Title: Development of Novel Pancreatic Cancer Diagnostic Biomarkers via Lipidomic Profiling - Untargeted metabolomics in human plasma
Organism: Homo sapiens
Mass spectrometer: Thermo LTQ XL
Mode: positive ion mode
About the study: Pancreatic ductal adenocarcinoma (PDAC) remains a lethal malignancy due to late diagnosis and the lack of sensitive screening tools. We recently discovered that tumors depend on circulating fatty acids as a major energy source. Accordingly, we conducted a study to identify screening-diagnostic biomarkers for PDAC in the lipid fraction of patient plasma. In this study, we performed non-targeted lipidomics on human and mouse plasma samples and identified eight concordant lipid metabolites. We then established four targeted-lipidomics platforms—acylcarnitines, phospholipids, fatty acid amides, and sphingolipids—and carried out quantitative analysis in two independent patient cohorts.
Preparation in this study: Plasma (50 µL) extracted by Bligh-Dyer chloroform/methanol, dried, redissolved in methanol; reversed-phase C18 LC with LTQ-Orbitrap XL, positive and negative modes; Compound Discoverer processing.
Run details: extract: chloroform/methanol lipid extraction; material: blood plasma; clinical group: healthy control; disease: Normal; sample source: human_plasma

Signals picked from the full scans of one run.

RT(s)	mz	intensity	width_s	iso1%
403	143.045	3.2e5	11	-
403	280.161	2.2e5	5	-
404	429.370	6.1e5	10	-
411	808.581	3.1e5	9	-
412	784.581	1.4e6	5	43
414	810.597	2.7e5	3	-
415	369.349	9.5e5	4	-
415	742.570	8.6e5	5	48
416	61.064	2.8e6	13	-
416	772.581	6.3e5	4	-
417	301.139	3.1e6	10	16
417	768.587	1.2e6	5	50
417	205.085	5.8e5	5	-
417	279.158	3.0e6	10	17
417	281.171	5.7e5	11	-
418	259.189	8.7e5	13	-
419	259.281	3.2e5	7	-
419	731.603	4.2e5	6	-
420	834.598	2.4e5	7	-
420	143.045	2.2e5	13	-
428	760.583	7.8e5	8	50
430	281.171	1.2e5	6	-
434	810.597	4.9e5	6	50
434	135.101	1.7e5	7	-
434	280.161	1.7e5	10	-
435	272.294	6.8e5	15	-
435	259.189	4.8e5	15	-
435	104.114	1.5e5	25	-
435	205.085	2.0e5	12	-
436	259.264	2.2e5	11	-
440	786.598	8.6e5	13	48
445	115.014	1.8e5	5	-
446	143.045	3.8e5	12	-
450	309.202	3.3e5	6	-
451	83.046	7.6e5	17	-
457	812.613	4.5e5	9	55
461	195.035	3.6e5	45	-
462	480.512	1.6e6	8	35
464	143.045	4.5e5	6	-
466	301.140	4.6e6	11	17
466	149.023	5.3e5	16	-
467	205.085	9.5e5	16	-
467	281.171	9.6e5	12	-
468	157.083	4.7e5	15	-
468	309.202	4.0e5	8	-
468	391.282	3.8e5	9	-
468	279.158	4.9e6	14	17
468	259.189	1.3e6	21	-
475	759.634	6.7e5	7	49
476	785.650	2.6e5	4	-
480	788.613	5.6e5	9	-
481	143.045	5.4e5	16	-
481	789.616	2.8e5	6	-
481	115.014	2.6e5	4	-
482	157.061	2.2e5	3	-
485	785.651	2.4e5	6	-
489	811.665	4.1e5	7	-
496	309.202	3.9e5	10	-
496	270.314	5.3e6	13	20
501	205.085	8.3e5	47	-
503	122.125	4.5e5	13	-
504	279.158	4.4e6	47	17
505	286.309	1.9e7	40	20
508	149.023	4.9e5	39	-
519	122.125	3.9e5	4	-
521	508.543	1.2e6	10	36
528	122.125	4.1e5	2	-
534	301.140	6.1e6	49	17
534	281.171	1.3e6	50	-
534	157.083	6.3e5	53	-
534	309.202	5.5e5	29	-
535	143.045	6.9e5	33	-
535	185.092	1.1e6	32	-
536	83.046	1.3e6	30	-
543	463.446	4.9e6	10	27
543	813.682	6.3e5	17	51
543	787.665	5.0e5	10	-
567	280.161	7.2e5	203	-
572	279.158	4.3e6	494	-
572	122.125	4.3e5	40	-
583	122.125	4.0e5	7	-
595	149.023	4.5e5	199	-
612	413.265	4.0e5	6	-
613	157.083	7.4e5	177	-
667	115.014	3.3e5	9	-
673	122.125	3.5e5	3	-
691	209.051	6.8e5	594	-
695	413.265	3.1e5	5	-
712	122.125	3.6e5	7	-
745	369.350	3.3e5	12	-
745	157.061	3.0e5	5	-
747	100.998	2.6e5	5	-
759	367.334	9.0e5	16	-
760	157.061	3.4e5	7	-
765	100.998	2.8e5	6	-
768	122.125	4.0e5	85	-
769	157.067	3.5e5	6	-
771	157.081	7.3e5	50	-
787	157.079	7.5e5	3	-
788	100.998	2.9e5	7	-
797	157.067	3.2e5	4	-
802	157.082	7.3e5	16	-
809	533.524	9.9e5	15	-
829	90.976	3.4e5	14	-
837	90.976	3.4e5	3	-
842	157.080	7.8e5	17	-
851	122.125	3.3e5	6	-
855	157.082	7.3e5	6	-
863	157.079	7.5e5	8	-
863	122.125	3.7e5	5	-
864	309.202	9.0e5	162	-
869	122.125	3.3e5	8	-
870	90.976	3.4e5	28	-
873	149.023	5.2e5	270	-
879	157.082	7.6e5	24	-
883	205.085	8.2e5	300	-
883	413.265	4.9e5	139	-
883	90.976	3.4e5	40	-
885	122.125	3.4e5	4	-
887	157.079	7.2e5	15	-
890	157.067	3.4e5	7	-
891	157.082	7.2e5	15	-
901	157.079	6.7e5	18	-
908	157.083	6.4e5	7	-
918	157.067	3.1e5	11	-
934	369.350	3.2e5	14	-
938	157.077	5.9e5	13	-
947	90.976	2.9e5	11	-
948	157.078	6.2e5	3	-
948	100.998	3.0e5	47	-
952	157.083	6.7e5	3	-
953	157.067	3.4e5	3	-
962	90.976	4.2e5	22	-
967	100.998	3.0e5	3	-
969	413.265	4.8e5	89	-
972	157.078	7.1e5	12	-
975	302.143	1.8e6	109	-
980	90.976	3.2e5	5	-
985	157.078	6.8e5	26	-
991	122.125	3.3e5	7	-
1003	122.125	3.1e5	7	-
1008	157.077	6.6e5	19	-
1009	157.082	7.0e5	10	-
1013	157.067	3.4e5	5	-
1024	157.067	3.4e5	4	-
1035	301.140	1.1e7	109	-
1035	281.171	2.1e6	498	-
1035	185.092	1.7e6	440	-
1035	143.045	1.2e6	436	-
1035	157.077	8.8e5	10	-
1035	100.998	4.3e5	53	-
1036	115.014	5.1e5	362	-
1038	195.035	6.3e5	16	-
1044	466.532	1.7e6	10	30
1051	83.046	5.0e6	13	-
1051	157.083	7.4e5	17	-
1052	226.950	3.1e6	9	-
1052	90.976	2.7e6	9	-
1052	158.963	2.6e6	9	-
1052	294.938	5.6e5	2	-
1055	104.114	8.9e5	17	-
1061	189.096	3.5e7	9	10
1061	205.074	3.0e7	10	7
1061	145.016	2.2e7	10	-
1061	129.039	8.1e6	9	-
1061	161.065	5.9e6	9	-
1061	191.022	4.6e6	8	-
1061	258.997	2.5e6	8	-
1061	177.043	2.4e6	10	-
1061	147.050	1.5e6	5	-
1061	303.076	1.3e6	3	-
1061	274.974	1.6e6	8	-
1070	191.022	1.1e6	9	-
1072	121.122	4.5e7	25	-
1086	121.122	4.7e7	11	-
1089	121.122	4.7e7	3	-
1091	149.023	5.0e5	20	-
1114	121.122	5.4e7	9	-
1120	316.308	5.2e5	8	-
1127	121.122	5.5e7	11	-
1127	62.068	6.9e5	80	-
1132	121.122	4.8e7	10	-
1147	121.122	5.0e7	7	-
1153	121.122	5.5e7	4	-
1165	121.122	5.3e7	4	-
1176	121.122	5.2e7	8	-
1178	121.122	5.6e7	3	-
1187	121.122	5.3e7	10	-
1195	121.122	6.0e7	9	-
